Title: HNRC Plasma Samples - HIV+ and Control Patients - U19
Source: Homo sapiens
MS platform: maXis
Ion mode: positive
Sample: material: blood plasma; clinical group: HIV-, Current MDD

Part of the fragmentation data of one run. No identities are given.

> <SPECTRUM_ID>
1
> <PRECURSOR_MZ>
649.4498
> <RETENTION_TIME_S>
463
649.4501=100%
461.2049=3%
136.9185=2%

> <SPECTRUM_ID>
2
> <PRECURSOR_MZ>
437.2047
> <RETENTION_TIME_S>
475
437.2051=100%
155.0105=11%
124.9391=6%
198.9747=4%
171.1189=4%

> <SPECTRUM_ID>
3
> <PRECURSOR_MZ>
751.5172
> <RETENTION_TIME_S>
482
751.5185=100%
751.4225=2%

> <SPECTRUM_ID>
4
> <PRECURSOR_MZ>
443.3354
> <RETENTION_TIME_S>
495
443.3349=100%
441.2362=13%
176.9916=12%

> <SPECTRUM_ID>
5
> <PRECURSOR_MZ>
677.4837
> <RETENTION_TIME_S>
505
677.4811=100%
350.2585=12%
353.2633=6%
351.2318=5%
331.2194=4%

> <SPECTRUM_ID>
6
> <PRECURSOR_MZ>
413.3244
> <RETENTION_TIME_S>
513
413.3236=100%
337.2071=12%
313.2084=5%

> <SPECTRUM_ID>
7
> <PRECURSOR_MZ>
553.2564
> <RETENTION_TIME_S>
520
553.2548=100%
550.6298=41%
551.6319=15%
419.1847=6%

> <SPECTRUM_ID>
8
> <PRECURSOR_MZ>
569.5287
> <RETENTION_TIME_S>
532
569.5323=100%
317.2532=20%
551.5226=14%
535.3386=9%
99.0632=8%
397.2332=8%
513.2933=7%
313.2924=6%
398.2397=4%
552.5302=4%
553.5006=4%
265.1071=4%

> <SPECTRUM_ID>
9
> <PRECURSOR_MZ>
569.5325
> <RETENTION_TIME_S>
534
569.5331=100%
317.2494=9%
551.5272=8%
99.0630=4%
397.2397=4%
313.2914=4%
117.0354=4%
535.3353=4%
147.0815=4%
552.5268=3%
113.0788=3%
117.0766=3%
184.8940=3%
331.3044=3%
529.3171=3%
137.0571=3%
95.0847=3%
75.0258=2%

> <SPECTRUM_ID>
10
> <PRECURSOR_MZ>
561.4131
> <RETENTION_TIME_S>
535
561.4113=100%
559.1313=48%
559.4180=25%
337.2315=5%
339.2487=5%
307.1700=4%
559.2858=3%

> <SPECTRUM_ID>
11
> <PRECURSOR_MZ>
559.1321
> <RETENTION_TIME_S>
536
559.1307=100%
357.0676=9%
301.0619=6%
225.0630=6%
224.0660=4%
287.0074=4%
223.0677=4%
355.0695=4%
358.0694=3%
226.0449=3%
301.2134=3%
283.1853=3%
267.0024=3%
339.2506=2%
373.1011=2%
227.0379=2%
299.0722=2%
429.3029=2%

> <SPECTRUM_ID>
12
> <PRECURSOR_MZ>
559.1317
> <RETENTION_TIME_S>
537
559.1320=100%
357.0726=6%
225.0569=4%
423.2475=4%
355.0652=4%
301.0611=4%
223.0654=3%
227.0466=3%
224.0661=3%
285.0126=3%
339.2525=3%
358.0653=3%
300.0644=3%
226.0446=2%
356.0654=2%
302.0560=2%
301.2148=2%
557.4059=2%

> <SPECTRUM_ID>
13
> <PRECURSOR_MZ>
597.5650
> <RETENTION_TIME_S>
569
597.5624=100%
279.2319=14%
579.5544=12%
595.4306=11%
595.3694=11%
95.0855=10%
109.1021=9%
345.2827=9%
123.1158=8%
97.0994=7%
391.3568=7%
595.3127=7%
149.0998=6%
184.8916=6%
135.1175=6%
594.4808=6%
125.0946=6%
179.1786=6%

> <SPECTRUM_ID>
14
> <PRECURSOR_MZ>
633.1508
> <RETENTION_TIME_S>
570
633.1493=100%
357.0699=14%
355.0720=7%
356.0714=6%
223.0628=5%
301.0592=5%
225.0599=5%
358.0700=4%
299.0647=4%
287.0071=3%
373.1007=3%
285.0096=3%
224.0633=3%
361.0291=2%
300.0655=2%
283.0488=2%
268.9949=2%
286.0085=2%

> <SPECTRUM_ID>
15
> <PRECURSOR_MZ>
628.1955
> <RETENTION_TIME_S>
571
355.0700=100%
223.0637=65%
299.0635=42%
356.0703=37%
285.0111=35%
225.0442=24%
359.0280=23%
357.0706=21%
371.1028=17%
281.0518=16%
300.0635=12%
297.0858=12%
372.1013=11%
266.9995=11%
224.0639=11%
341.0199=10%
286.0121=9%
73.0459=8%

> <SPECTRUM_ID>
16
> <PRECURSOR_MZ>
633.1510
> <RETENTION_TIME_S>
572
633.1488=100%
357.0692=10%
355.0694=7%
223.0627=7%
301.0626=6%
285.0082=6%
225.0560=5%
300.0684=4%
356.0700=4%
287.0057=4%
224.0638=3%
299.0616=3%
283.0578=3%
361.0278=3%
359.0286=2%
372.1049=2%
358.0706=2%
281.0469=2%

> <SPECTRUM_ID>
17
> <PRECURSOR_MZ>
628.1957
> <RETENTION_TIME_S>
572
355.0709=100%
223.0645=55%
299.0637=36%
285.0108=32%
356.0694=31%
359.0286=22%
357.0691=20%
371.1030=19%
225.0443=15%
281.0519=15%
372.1037=12%
300.0636=11%
341.0165=10%
149.0438=10%
286.0098=9%
301.0589=8%
224.0634=8%
167.0573=8%

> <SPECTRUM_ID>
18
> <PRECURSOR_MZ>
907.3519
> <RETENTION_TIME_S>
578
907.3494=100%
401.2659=2%
515.2070=2%
400.7333=1%

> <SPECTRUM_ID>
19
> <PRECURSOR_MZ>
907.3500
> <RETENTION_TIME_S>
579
907.3504=100%
284.8170=3%
276.9919=3%

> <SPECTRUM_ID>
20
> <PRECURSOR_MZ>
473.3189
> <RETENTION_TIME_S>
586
361.1922=100%
305.1318=74%
249.0686=43%
362.1971=33%
417.2527=19%
306.1362=10%
80.9488=9%
363.1922=6%
82.9443=6%
250.0688=5%
418.2681=4%

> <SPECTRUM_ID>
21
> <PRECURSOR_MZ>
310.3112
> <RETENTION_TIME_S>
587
218.8667=100%
135.1166=93%
310.3150=78%
95.0856=65%
125.0962=62%
88.0757=50%
137.0925=46%
79.0532=44%
268.3012=44%
71.0474=43%

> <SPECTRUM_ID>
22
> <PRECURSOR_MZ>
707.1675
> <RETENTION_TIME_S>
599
707.1657=100%
355.0730=8%
357.0674=8%
356.0724=7%
360.0234=6%
285.0156=5%
359.0284=5%
184.8886=5%
299.0588=4%
361.0197=4%
223.0614=3%
196.8709=3%
648.5695=3%
301.0578=3%
249.1146=3%
284.8110=3%
431.0797=3%
429.0851=2%

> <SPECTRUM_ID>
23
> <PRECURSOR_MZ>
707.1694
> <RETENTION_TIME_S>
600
707.1689=100%
355.0707=8%
357.0699=7%
361.0289=6%
356.0694=6%
299.0643=5%
223.0652=4%
285.0114=4%
300.0660=4%
358.0667=3%
359.0305=3%
431.0829=3%
301.0589=3%
287.0079=3%
225.0526=3%
359.0657=3%
373.0945=2%
360.0332=2%

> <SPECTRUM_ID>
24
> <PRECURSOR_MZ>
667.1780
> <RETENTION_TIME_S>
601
359.0288=100%
341.0179=42%
360.0297=33%
355.0703=32%
285.0092=31%
429.0895=28%
239.0964=25%
361.0271=23%
225.0451=23%
299.0634=22%
167.0557=19%
149.0433=19%
207.0335=16%
284.8192=16%
281.0486=15%
622.0230=15%
267.0013=14%
342.0166=13%

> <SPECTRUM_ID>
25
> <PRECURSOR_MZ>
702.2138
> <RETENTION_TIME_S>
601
355.0699=100%
359.0287=44%
223.0649=43%
299.0625=41%
285.0107=33%
356.0715=31%
371.1017=26%
429.0901=24%
357.0695=21%
281.0512=20%
360.0338=17%
225.0444=16%
341.0193=15%
297.0836=14%
73.0465=12%
149.0446=12%
167.0553=9%
372.0995=9%

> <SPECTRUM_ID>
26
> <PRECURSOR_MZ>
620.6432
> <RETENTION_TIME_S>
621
540.0065=100%
477.9895=38%
558.0159=34%
393.9713=17%
455.9880=17%
475.9937=17%
413.9778=15%
415.9730=12%
541.0082=12%
331.9537=8%
351.9596=7%
269.9384=5%
289.9427=5%
457.9850=5%
395.9644=4%
329.9584=4%
290.9278=4%
333.9505=3%

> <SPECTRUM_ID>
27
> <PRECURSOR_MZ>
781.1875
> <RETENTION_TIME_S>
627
781.1861=100%
357.0674=18%
356.0706=16%
355.0713=15%
299.0644=11%
301.0602=7%
225.0444=5%
373.1001=5%
287.0083=5%
359.0287=5%
431.0898=4%
223.0628=4%
358.0692=4%
224.0679=4%
361.0335=4%
285.0111=3%
300.0628=3%
341.0211=3%

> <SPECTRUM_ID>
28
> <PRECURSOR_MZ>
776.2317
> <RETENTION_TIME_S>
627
355.0709=100%
299.0628=53%
359.0301=33%
223.0638=33%
371.1021=32%
356.0714=32%
429.0874=22%
285.0092=20%
357.0685=17%
341.0171=14%
297.0821=13%
281.0509=12%
300.0620=11%
430.0883=11%
372.1036=11%
445.1192=10%
225.0427=10%
431.0808=8%

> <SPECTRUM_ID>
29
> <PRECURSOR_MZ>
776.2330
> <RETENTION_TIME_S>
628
355.0705=100%
299.0630=40%
359.0294=39%
223.0636=33%
356.0707=32%
371.1013=29%
285.0093=22%
429.0897=19%
341.0205=15%
281.0502=14%
357.0695=14%
360.0301=12%
372.1024=11%
300.0624=10%
430.0925=10%
225.0446=9%
149.0444=9%
373.0907=8%

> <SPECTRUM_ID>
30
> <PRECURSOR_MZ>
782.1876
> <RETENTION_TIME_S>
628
782.1880=100%
357.0667=14%
355.0750=10%
300.0621=7%
358.0706=7%
301.0585=5%
356.0699=5%
361.0286=5%
299.0628=4%
359.0285=4%
362.0245=4%
286.0156=4%
431.0901=3%
373.0964=3%
432.0875=3%
223.0628=3%
225.0679=3%
287.0113=2%
